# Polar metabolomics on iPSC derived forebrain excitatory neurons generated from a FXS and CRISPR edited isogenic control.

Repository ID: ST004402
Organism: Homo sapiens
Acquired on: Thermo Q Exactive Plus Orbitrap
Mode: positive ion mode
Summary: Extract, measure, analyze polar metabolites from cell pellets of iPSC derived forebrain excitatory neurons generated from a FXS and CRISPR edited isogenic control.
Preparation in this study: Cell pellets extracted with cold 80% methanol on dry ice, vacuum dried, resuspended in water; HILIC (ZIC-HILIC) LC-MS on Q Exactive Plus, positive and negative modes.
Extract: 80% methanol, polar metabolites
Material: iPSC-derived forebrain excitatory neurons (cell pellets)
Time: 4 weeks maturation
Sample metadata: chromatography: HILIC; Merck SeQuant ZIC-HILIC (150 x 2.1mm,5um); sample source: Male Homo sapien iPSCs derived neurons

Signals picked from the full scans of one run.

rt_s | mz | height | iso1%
926 | 75.100 | 6.6e5 | -
928 | 130.159 | 1.0e6 | -
932 | 114.092 | 5.3e5 | -
938 | 88.076 | 3.4e6 | -
939 | 74.097 | 1.4e7 | 5
941 | 88.076 | 3.4e6 | -
948 | 74.097 | 1.4e7 | -
948 | 88.076 | 3.3e6 | -
952 | 118.086 | 7.4e6 | -
954 | 139.123 | 9.6e5 | -
957 | 123.055 | 6.7e5 | -
958 | 74.097 | 1.3e7 | -
958 | 114.092 | 5.5e5 | -
961 | 72.081 | 1.3e6 | -
961 | 113.108 | 1.1e6 | -
961 | 123.055 | 7.3e5 | -
963 | 139.123 | 1.2e6 | -
964 | 75.100 | 6.1e5 | -
967 | 88.076 | 3.3e6 | 5
974 | 114.092 | 5.4e5 | -
977 | 123.055 | 6.7e5 | -
983 | 139.123 | 9.4e5 | -
